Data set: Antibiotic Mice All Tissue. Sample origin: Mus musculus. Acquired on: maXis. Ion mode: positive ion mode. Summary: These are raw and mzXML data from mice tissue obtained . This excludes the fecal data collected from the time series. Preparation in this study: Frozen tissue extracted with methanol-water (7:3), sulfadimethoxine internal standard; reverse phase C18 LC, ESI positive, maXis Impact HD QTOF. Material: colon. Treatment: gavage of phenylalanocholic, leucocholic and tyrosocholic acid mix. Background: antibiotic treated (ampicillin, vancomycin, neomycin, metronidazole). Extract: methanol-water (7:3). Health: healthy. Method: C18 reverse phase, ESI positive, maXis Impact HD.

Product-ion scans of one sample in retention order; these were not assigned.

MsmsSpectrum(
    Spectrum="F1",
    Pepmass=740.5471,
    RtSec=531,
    mz=[86.0964, 146.9854, 184.0734, 185.0745, 381.2996, 599.5057, 601.5114, 603.5476, 738.5703, 740.5372],
    intensity=[4, 11, 100, 7, 13, 7, 8, 6, 4, 4]
)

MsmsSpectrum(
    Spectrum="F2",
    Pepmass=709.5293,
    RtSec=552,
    mz=[117.0964, 119.0889, 124.9945, 135.1204, 184.0735, 185.0749, 186.0798, 452.8432, 705.5768, 706.5169],
    intensity=[4, 4, 4, 4, 100, 21, 6, 4, 4, 14]
)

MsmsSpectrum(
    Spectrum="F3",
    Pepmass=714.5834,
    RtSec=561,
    mz=[132.1011, 184.0728, 235.2017, 285.2422, 367.3182, 368.3270, 575.5079, 576.5103],
    intensity=[14, 100, 4, 7, 22, 5, 8, 5]
)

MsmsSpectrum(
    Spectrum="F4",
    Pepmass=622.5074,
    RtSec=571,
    mz=[109.1031, 125.0919, 175.0849, 247.9294, 329.9514, 393.9742, 477.9883, 540.0106, 558.0123, 561.0227],
    intensity=[36, 19, 18, 19, 18, 43, 35, 100, 48, 19]
)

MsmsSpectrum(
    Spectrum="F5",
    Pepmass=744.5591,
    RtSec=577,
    mz=[184.0752, 185.0766, 279.2741, 313.2789, 364.2657, 385.2739, 601.5207, 602.4962, 603.5302, 604.5317],
    intensity=[100, 10, 5, 6, 6, 12, 11, 4, 18, 6]
)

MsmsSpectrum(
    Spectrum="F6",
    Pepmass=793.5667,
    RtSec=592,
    mz=[85.0254, 101.0599, 164.0137, 184.0743, 185.0801, 385.2649, 605.5618, 606.5660, 651.5330, 653.5491],
    intensity=[8, 7, 13, 100, 7, 7, 9, 26, 10, 10]
)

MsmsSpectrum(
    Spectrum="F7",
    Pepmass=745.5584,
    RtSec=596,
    mz=[131.0825, 173.1311, 177.1632, 184.0736, 185.0803, 253.1871, 364.2611, 385.2773, 603.5297, 604.5260],
    intensity=[6, 7, 7, 100, 5, 6, 7, 17, 25, 8]
)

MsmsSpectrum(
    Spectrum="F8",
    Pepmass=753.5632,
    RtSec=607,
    mz=[118.0888, 146.9775, 175.1406, 184.0719, 203.1758, 330.2761, 361.2680, 389.2832, 392.2901, 571.5235],
    intensity=[6, 15, 7, 100, 7, 9, 10, 7, 6, 7]
)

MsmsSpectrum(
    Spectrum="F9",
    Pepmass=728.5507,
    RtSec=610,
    mz=[95.0765, 118.0784, 146.9830, 175.1297, 184.0728, 339.2900, 419.2615, 542.4955, 586.5244, 725.5469],
    intensity=[8, 7, 15, 10, 100, 12, 8, 12, 9, 9]
)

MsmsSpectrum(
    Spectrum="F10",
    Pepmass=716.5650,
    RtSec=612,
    mz=[184.0719, 252.2637, 264.2685, 265.2703, 282.2799, 507.4920, 518.4864, 520.4921, 536.5055, 577.5095],
    intensity=[65, 17, 100, 14, 7, 6, 14, 8, 11, 5]
)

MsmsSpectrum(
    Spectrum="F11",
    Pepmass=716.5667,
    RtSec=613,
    mz=[184.0733, 252.2702, 264.2679, 265.2751, 282.2769, 506.4846, 518.4986, 519.5028, 536.5046, 577.5180],
    intensity=[46, 19, 100, 19, 11, 8, 10, 7, 9, 9]
)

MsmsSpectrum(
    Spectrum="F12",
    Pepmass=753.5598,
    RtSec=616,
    mz=[95.0858, 107.0869, 119.0877, 146.9810, 184.0742, 185.0770, 192.1460, 201.1626, 203.1793, 361.2733],
    intensity=[6, 8, 9, 10, 100, 12, 7, 8, 7, 10]
)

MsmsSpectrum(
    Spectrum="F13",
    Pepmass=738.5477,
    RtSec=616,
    mz=[104.0980, 115.0723, 175.1334, 180.1520, 184.0728, 185.0782, 233.1738, 599.4990, 600.5141, 738.5493],
    intensity=[4, 6, 13, 4, 100, 16, 5, 6, 4, 68]
)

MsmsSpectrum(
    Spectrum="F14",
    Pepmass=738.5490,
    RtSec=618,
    mz=[117.0923, 164.0082, 175.1353, 179.1462, 184.0736, 185.0787, 233.1805, 291.2123, 563.3842, 738.5481],
    intensity=[5, 4, 8, 5, 100, 9, 8, 5, 6, 94]
)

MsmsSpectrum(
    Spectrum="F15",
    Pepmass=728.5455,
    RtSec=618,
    mz=[117.0906, 139.1091, 175.1335, 184.0731, 231.1774, 233.1685, 339.2957, 484.2760, 585.5333, 726.5621],
    intensity=[12, 6, 6, 100, 6, 8, 15, 6, 8, 8]
)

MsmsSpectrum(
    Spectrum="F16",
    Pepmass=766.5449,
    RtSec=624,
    mz=[137.0988, 161.1348, 164.0015, 184.0727, 185.0781, 195.0078, 203.1615, 339.2934, 625.5219, 627.5364],
    intensity=[7, 7, 11, 100, 7, 7, 6, 9, 15, 8]
)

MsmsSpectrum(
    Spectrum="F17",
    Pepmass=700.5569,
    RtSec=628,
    mz=[124.9970, 135.1132, 163.1480, 184.0739, 252.2704, 264.2682, 265.2676, 282.2668, 339.2921, 503.4566],
    intensity=[4, 5, 6, 100, 5, 33, 6, 6, 12, 5]
)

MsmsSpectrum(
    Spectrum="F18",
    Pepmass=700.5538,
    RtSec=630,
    mz=[161.1332, 184.0726, 223.0687, 252.2727, 257.2503, 264.2691, 265.2740, 339.2919, 356.0739, 680.4714],
    intensity=[4, 100, 5, 5, 6, 30, 9, 13, 7, 4]
)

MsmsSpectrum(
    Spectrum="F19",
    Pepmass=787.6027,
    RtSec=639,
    mz=[86.0965, 125.0108, 146.9827, 164.0097, 184.0735, 185.0784, 186.0730, 415.2780, 784.5903, 785.6192],
    intensity=[6, 4, 7, 4, 100, 16, 6, 7, 17, 7]
)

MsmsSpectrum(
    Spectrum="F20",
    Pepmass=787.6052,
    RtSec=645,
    mz=[113.1365, 140.0727, 146.9758, 184.0725, 415.2742, 617.5086, 671.3946, 672.5344, 784.5910, 785.5877],
    intensity=[5, 6, 7, 100, 17, 7, 5, 5, 22, 19]
)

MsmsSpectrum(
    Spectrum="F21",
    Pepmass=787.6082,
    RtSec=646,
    mz=[124.0865, 124.9993, 155.1383, 184.0742, 617.4930, 618.5217, 784.5286, 784.5847, 785.6042, 787.6066],
    intensity=[4, 3, 4, 100, 4, 5, 6, 17, 14, 4]
)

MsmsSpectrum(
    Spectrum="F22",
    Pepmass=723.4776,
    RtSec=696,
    mz=[133.9733, 164.0101, 201.1488, 365.1424, 542.5033, 561.5027, 614.5140, 685.3751, 685.4404, 686.4340],
    intensity=[7, 7, 6, 7, 6, 6, 6, 14, 100, 35]
)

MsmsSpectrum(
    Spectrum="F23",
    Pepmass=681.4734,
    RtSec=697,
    mz=[495.2622, 496.2617, 551.3218, 552.3398, 607.3913, 608.3965, 613.4772, 614.4740, 663.4525, 664.4451],
    intensity=[64, 22, 73, 41, 67, 32, 100, 38, 30, 28]
)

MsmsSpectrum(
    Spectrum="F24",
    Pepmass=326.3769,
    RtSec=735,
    mz=[184.2089, 186.1364, 186.2215, 187.2281, 326.3755],
    intensity=[14, 5, 100, 14, 72]
)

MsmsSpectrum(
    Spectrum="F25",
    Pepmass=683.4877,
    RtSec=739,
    mz=[117.0905, 157.1226, 186.1214, 233.1701, 380.2471, 389.2450, 447.2970, 615.4974, 616.4995, 679.4646],
    intensity=[23, 13, 15, 32, 15, 16, 24, 100, 23, 14]
)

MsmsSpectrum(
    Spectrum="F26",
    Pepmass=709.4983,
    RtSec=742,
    mz=[176.0642, 184.0732, 185.0765, 303.2259, 359.2668, 641.5145, 642.5142, 643.5200],
    intensity=[5, 4, 4, 10, 5, 100, 30, 15]
)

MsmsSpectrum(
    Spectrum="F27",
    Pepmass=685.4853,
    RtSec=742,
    mz=[117.0920, 175.1300, 233.1741, 389.2477, 447.2874, 563.3880, 564.3793, 615.4954, 616.5010, 621.4149],
    intensity=[14, 23, 14, 12, 19, 13, 13, 100, 52, 12]
)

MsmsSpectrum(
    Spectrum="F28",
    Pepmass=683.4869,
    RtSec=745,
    mz=[117.0922, 175.1329, 389.2458, 447.2948, 505.3367, 563.3785, 615.4970, 616.5033, 621.4254, 679.4639],
    intensity=[30, 27, 24, 33, 19, 16, 100, 25, 18, 18]
)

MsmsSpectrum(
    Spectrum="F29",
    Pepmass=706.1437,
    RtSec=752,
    mz=[90.9691, 115.0754, 184.0757, 281.0558, 283.2603, 373.0968, 641.4064, 641.5099, 642.5159, 703.5615],
    intensity=[4, 4, 17, 5, 4, 5, 6, 100, 21, 6]
)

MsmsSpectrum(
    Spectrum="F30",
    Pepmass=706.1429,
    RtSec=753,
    mz=[97.0582, 184.0765, 211.0744, 447.2901, 619.3942, 621.4166, 641.5156, 642.5195],
    intensity=[4, 19, 3, 5, 3, 3, 100, 23]
)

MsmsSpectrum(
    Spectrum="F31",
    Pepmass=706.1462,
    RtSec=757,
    mz=[117.0927, 184.0771, 243.9088, 305.8716, 447.3023, 564.3962, 641.4056, 641.5150, 642.5226, 643.5287],
    intensity=[5, 26, 5, 5, 8, 6, 6, 100, 22, 8]
)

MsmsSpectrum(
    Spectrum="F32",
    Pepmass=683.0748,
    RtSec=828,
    mz=[112.0883, 116.0726, 170.0507, 187.1118, 230.9570, 341.1518, 415.9769, 528.1990, 622.0339, 623.0421],
    intensity=[6, 11, 7, 7, 7, 7, 11, 7, 100, 15]
)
